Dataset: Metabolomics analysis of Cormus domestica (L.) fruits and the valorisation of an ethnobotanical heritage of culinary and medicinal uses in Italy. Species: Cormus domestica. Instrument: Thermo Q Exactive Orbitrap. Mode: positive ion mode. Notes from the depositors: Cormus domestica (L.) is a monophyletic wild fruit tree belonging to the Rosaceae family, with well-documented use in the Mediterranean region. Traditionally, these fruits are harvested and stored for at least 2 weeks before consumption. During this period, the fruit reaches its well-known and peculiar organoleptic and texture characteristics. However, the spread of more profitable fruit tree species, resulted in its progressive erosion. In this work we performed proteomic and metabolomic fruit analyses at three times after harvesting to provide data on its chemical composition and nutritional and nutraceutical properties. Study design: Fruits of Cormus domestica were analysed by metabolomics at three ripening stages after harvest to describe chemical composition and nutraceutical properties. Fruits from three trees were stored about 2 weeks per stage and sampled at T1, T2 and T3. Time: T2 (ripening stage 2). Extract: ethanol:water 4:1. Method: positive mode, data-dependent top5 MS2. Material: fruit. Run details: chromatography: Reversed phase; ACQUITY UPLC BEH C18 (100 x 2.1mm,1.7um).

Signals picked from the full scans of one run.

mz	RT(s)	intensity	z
120.9807	45	7.8e5	-
164.9843	45	6.8e5	-
309.0267	46	1.3e6	-
308.0189	46	1.2e6	-
149.0024	46	1.0e6	-
140.9522	46	8.6e5	-
119.0188	46	8.3e5	-
187.0079	46	7.4e5	-
418.1315	46	7.2e5	-
359.1307	46	7.0e5	-
161.9694	46	6.8e5	-
236.0614	46	6.6e5	-
523.1995	47	1.6e6	-
173.0285	47	1.6e6	-
228.0751	47	1.4e6	-
470.1078	47	8.0e5	-
139.0752	47	1.2e6	-
231.0959	47	8.9e5	-
159.9689	47	7.0e5	-
85.0309	47	6.7e5	-
116.9857	48	1.8e6	-
184.9853	48	6.7e5	-
318.1071	50	7.6e5	-
297.0577	50	6.8e5	-
474.1966	50	6.6e5	-
136.0755	50	2.2e6	-
293.0541	50	1.1e6	-
180.0629	50	7.1e5	-
121.0646	51	1.8e6	-
142.0497	51	1.7e6	-
214.0594	51	1.1e6	-
138.0912	51	8.0e5	-
188.0551	52	6.3e6	1
210.0370	52	5.6e6	1
170.0445	52	4.2e6	1
180.1016	52	3.5e6	-
117.0908	52	1.7e6	-
157.0832	53	2.0e6	-
135.1013	53	1.3e6	-
198.0734	53	1.1e6	-
273.0942	54	1.9e6	-
257.0629	54	1.9e6	-
141.0181	54	1.1e6	-
134.9963	54	9.8e5	-
144.9965	54	7.9e5	-
201.0728	54	1.6e6	-
379.1206	54	7.8e5	-
154.0471	54	7.4e5	-
99.0803	55	1.5e6	-
307.0110	55	7.4e5	-
85.0647	56	5.5e6	1
163.9764	56	3.5e6	-
149.0443	56	3.2e6	-
149.0807	56	3.1e6	-
166.0708	56	2.9e6	-
159.0129	56	1.8e6	-
102.9701	56	1.8e6	-
141.9584	56	1.8e6	-
169.0130	56	1.6e6	-
132.9580	56	1.5e6	-
407.1157	56	1.3e6	-
149.9608	56	1.3e6	-
84.9595	56	1.2e6	-
149.9526	56	1.1e6	-
172.9766	56	9.9e5	-
125.0388	56	8.7e5	-
111.0231	56	8.2e5	-
172.9923	56	7.9e5	-
158.9630	56	7.5e5	-
198.0466	56	7.4e5	-
113.9636	56	6.8e5	-
306.0031	56	6.7e5	-
317.0841	57	3.0e6	-
263.1102	57	9.8e5	-
301.0893	57	5.2e6	1
194.0843	57	8.7e5	-
333.1154	58	1.5e6	-
169.0619	59	2.1e6	2
243.0567	59	1.3e6	-
214.0959	59	1.3e6	-
352.0815	59	1.0e6	-
156.0541	59	7.4e5	-
204.1229	59	6.5e5	-
119.0540	60	6.2e6	-
197.9946	60	2.2e6	-
291.0592	60	1.4e6	-
147.0489	60	1.2e6	-
237.0626	60	1.1e6	-
285.0639	60	9.9e5	-
201.1093	60	8.5e5	-
279.0334	60	7.3e5	-
147.0327	60	6.9e5	-
206.1021	61	6.3e6	1
203.0911	61	3.8e6	-
155.0463	61	3.0e6	-
200.0803	61	2.3e6	2
171.0653	61	2.3e6	-
168.0878	61	1.8e6	-
181.1433	61	1.3e6	-
165.0702	61	8.5e5	-
283.0684	61	2.0e6	-
117.0564	61	1.7e6	-
217.1071	61	1.4e6	-
290.0926	61	6.8e5	-
132.0963	61	6.7e5	-
213.0881	62	2.6e6	-
249.1181	62	2.6e6	-
312.1651	62	1.4e6	-
245.0420	62	1.3e6	-
350.0655	62	1.3e6	-
168.0542	62	1.2e6	-
154.0836	62	1.1e6	-
139.0332	62	9.3e5	-
293.0320	62	8.8e5	-
315.0553	62	8.2e5	-
132.0968	62	7.9e5	-
146.0410	62	7.9e5	-
281.0303	62	7.8e5	-
193.0081	62	7.6e5	-
581.2051	62	7.4e5	-
271.0392	62	7.1e5	-
280.0603	63	6.2e6	-
235.0625	63	6.1e6	1
281.0683	63	6.0e6	-
315.1278	63	4.7e6	1
110.0487	63	4.5e6	-
289.0623	63	3.0e6	-
234.0546	63	3.0e6	-
190.0285	63	2.8e6	-
284.1338	63	2.3e6	-
205.1014	63	2.1e6	-
252.1440	63	1.9e6	-
251.1068	63	1.8e6	-
424.2174	63	1.6e6	-
101.0434	63	1.1e6	-
163.0688	63	1.1e6	-
292.0238	63	1.0e6	-
199.9928	63	1.0e6	-
124.9657	63	8.2e5	-
223.1119	63	7.7e5	-
245.0535	63	7.4e5	-
232.0031	63	6.5e5	-
265.0957	64	7.0e6	1
198.9941	64	5.9e6	-
338.1807	64	5.1e6	1
200.9910	64	3.6e6	1
257.0860	64	2.1e6	-
147.0939	64	1.7e6	-
126.0618	64	1.7e6	-
143.0701	64	1.6e6	-
138.0436	64	1.6e6	-
183.0777	64	1.3e6	-
302.0859	64	1.2e6	-
324.0500	64	1.1e6	-
593.2048	64	8.2e5	-
148.0389	64	7.8e5	-
140.0340	64	7.0e5	-
190.9999	64	5.2e6	-
234.1334	64	4.1e6	1
290.0445	64	6.5e5	-
193.0383	65	1.8e6	-
159.0500	65	1.2e6	-
207.0441	65	1.2e6	-
199.0443	65	1.1e6	-
211.0723	65	7.6e5	-
204.0079	65	7.4e5	-
275.0802	65	7.1e5	-
288.1077	65	6.9e5	-
207.0539	65	6.5e5	-
567.2258	66	2.1e6	1
193.0005	66	1.3e6	-
222.0184	66	1.1e6	-
208.0025	66	8.3e5	-
167.0311	66	7.6e5	-
607.2205	67	5.4e6	1
293.1230	67	4.9e6	1
331.0787	67	2.9e6	-
152.0704	68	2.5e6	-
310.1495	68	1.2e6	-
294.1546	68	2.0e6	-
124.0756	68	1.1e6	-
224.1126	69	5.8e6	-
245.9819	69	7.2e5	-
171.0654	70	7.9e5	-
183.0413	70	6.8e5	-
261.0946	70	6.7e5	-
246.9899	71	8.3e5	-
245.1358	71	7.0e5	-
399.1259	72	1.5e6	-
164.0916	72	1.3e6	-
231.0174	72	1.1e6	-
333.0789	72	1.8e6	-
130.0497	74	2.7e6	-
270.1546	75	1.9e6	1
212.0527	75	1.7e6	-
185.0779	75	1.0e6	-
525.1789	75	8.2e5	-
313.0892	75	9.8e5	-
190.0709	75	8.9e5	-
219.0861	75	8.1e5	-
267.0862	75	6.6e5	-
291.0839	77	1.2e6	-
320.1336	77	1.2e6	-
241.0679	77	7.0e5	-
253.1280	78	2.2e6	1
202.1072	78	1.9e6	-
298.1859	78	1.7e6	-
319.1361	78	7.3e5	-
188.1279	79	2.4e6	1
127.0345	80	6.5e5	-
130.9650	81	7.3e5	-
85.0647	82	5.5e6	-
173.0780	83	2.1e6	-
148.0966	83	1.6e6	-
289.0230	83	6.7e5	-
251.0759	83	2.3e6	-
190.1436	83	1.4e6	-
289.0319	84	2.0e6	-
263.0760	84	1.6e6	-
303.0685	84	1.4e6	-
399.1259	84	1.3e6	1
187.0604	84	1.0e6	-
296.1339	84	9.9e5	-
235.0467	84	6.6e5	-
169.0495	85	1.1e6	-
159.1126	85	8.0e5	-
327.0188	85	7.1e5	-
181.0945	86	6.9e5	-
325.0892	87	5.0e6	1
280.9955	87	1.6e6	-
215.0885	87	6.8e5	-
119.0702	89	1.3e6	-
190.0496	89	7.2e5	-
185.0783	90	7.6e6	1
130.9650	90	8.5e5	-
197.0417	90	1.0e6	-
139.0388	91	2.9e6	1
323.0735	91	1.4e6	-
303.1049	91	1.2e6	-
257.0993	91	1.2e6	-
318.1172	91	8.0e5	-
287.1100	92	1.5e6	1
231.0837	94	2.7e6	1
288.9895	94	8.5e5	-
120.9807	94	1.6e6	-
127.0357	94	1.1e6	-
239.0887	96	7.4e5	-
87.0803	97	4.0e6	1
105.0909	97	7.2e5	-
120.9807	98	1.7e6	-
201.1095	99	3.2e6	1
105.0032	99	7.7e5	-
200.0440	99	7.2e5	-
249.0454	99	6.5e5	-
279.9876	101	9.4e5	-
153.0545	101	7.4e5	-
232.1177	102	8.8e5	-
262.1648	102	8.5e5	-
282.9957	102	6.6e5	-
167.9714	103	7.9e5	-
148.9757	104	8.8e5	-
244.2018	105	1.6e6	1
171.0988	106	1.1e6	-
141.0545	107	1.7e6	-
144.9974	107	1.2e6	-
245.0994	107	3.0e6	-
399.1259	107	1.6e6	1
245.1358	108	2.6e6	-
171.0653	108	9.7e5	-
187.1327	108	7.6e5	-
317.1206	109	4.1e6	1
121.9660	109	1.1e6	-
118.9425	109	8.1e5	-
183.0626	112	7.4e6	1
125.0596	112	2.5e6	-
139.0752	112	1.2e6	-
161.0807	112	8.1e5	-
136.1120	113	3.4e6	1
159.0130	113	3.3e6	-
206.0446	113	2.1e6	1
265.0230	113	1.9e6	1
121.0075	113	1.0e6	-
215.0885	113	9.2e5	-
103.0541	113	8.8e5	-
190.1436	113	8.0e5	-
136.9531	113	7.8e5	-
199.0574	115	1.6e6	-
437.1628	115	6.9e5	-
271.0787	115	6.7e5	-
130.9651	119	8.9e5	-
138.0912	119	6.7e6	1
329.1205	119	2.9e6	1
120.9807	119	1.5e6	-
197.0779	119	8.8e5	-
225.0730	120	1.3e6	-
145.0858	120	8.7e5	-
220.1178	120	7.9e5	-
120.9807	125	1.7e6	-
319.1363	125	1.0e6	-
185.0782	126	4.9e6	1
119.0702	126	1.1e6	-
171.0287	126	9.3e5	-
127.0752	127	1.2e6	-
383.1158	127	8.0e5	-
182.0289	127	7.9e5	-
155.0338	129	1.3e6	-
120.9807	130	1.5e6	-
277.1257	130	6.4e5	-
287.1100	131	9.2e5	-
116.9718	131	8.0e5	-
161.9694	133	1.3e6	-
149.9609	134	2.9e6	-
289.1257	134	2.1e6	-
241.1044	134	8.7e5	-
153.0545	134	6.5e5	-
187.0079	135	1.2e6	-
177.9558	135	8.0e5	-
139.0181	135	7.3e5	-
172.9923	135	1.3e6	-
315.1049	136	9.7e5	-
141.9585	139	4.1e6	-
102.9702	139	3.6e6	-
289.0917	139	2.2e6	1
127.0752	139	1.5e6	-
245.0994	139	9.6e5	-
167.0674	139	8.0e5	-
167.9633	139	7.7e5	-
111.0232	139	1.6e6	-
150.9687	140	2.7e6	-
149.0024	140	2.0e6	-
191.9718	140	7.2e5	-
120.9807	141	1.7e6	-
153.0544	141	7.1e5	-
185.0781	142	1.3e6	-
183.0623	142	7.4e5	-
159.9690	143	1.7e6	-
155.0677	143	1.4e6	-
120.9807	146	1.5e6	-
275.1100	147	1.1e6	-
339.1050	148	7.3e6	1
113.9636	148	1.5e6	-
153.0545	148	6.8e5	-
137.0596	148	6.1e6	1
334.1495	148	1.6e6	1
323.0737	150	2.3e6	1
247.0124	151	8.7e5	-
261.9770	152	7.5e5	-
183.0988	152	1.9e6	-
181.9870	152	1.5e6	-
120.9808	152	1.4e6	-
122.9738	152	7.7e5	-
171.0652	153	2.6e6	1
371.0739	153	7.2e5	-
146.0599	154	2.3e6	-
392.0950	154	8.4e5	-
104.9633	156	2.0e6	-
116.9858	156	5.2e6	-
178.1225	156	1.4e6	-
222.1487	157	1.6e6	1
169.0495	159	4.8e6	1
139.0752	159	1.0e6	-
127.0752	159	9.2e5	-
353.0843	160	7.3e6	1
242.0998	160	7.3e6	1
348.1288	160	3.1e6	1
140.0681	160	2.5e6	-
157.0834	160	1.4e6	-
116.9858	162	5.6e6	-
139.0753	163	1.7e6	-
222.1123	163	1.1e6	-
354.1758	163	9.4e5	-
127.0752	163	7.8e5	-
157.0860	163	7.4e5	-
359.1312	164	2.3e6	1
329.1207	164	1.4e6	1
182.0785	164	7.8e5	-
145.0858	164	7.9e5	-
116.9858	166	5.8e6	-
323.1101	166	3.5e6	1
273.0944	166	3.3e6	1
339.0840	166	7.2e5	-
185.0782	167	4.8e6	1
211.0938	167	2.0e6	-
231.0837	167	1.4e6	-
303.1050	168	1.9e6	-
163.0963	168	1.0e6	-
344.0976	169	1.2e6	-
111.0804	169	1.1e6	-
206.1387	169	7.8e5	-
217.1044	169	2.9e6	1
195.1226	169	2.0e6	-
157.0496	169	1.2e6	-
171.1016	169	9.8e5	-
234.1698	169	8.7e5	-
240.1804	169	8.4e5	-
398.1445	170	4.7e6	1
372.1288	170	4.1e6	1
193.0706	170	3.2e6	1
194.1174	170	3.0e6	-
179.0337	170	3.0e6	1
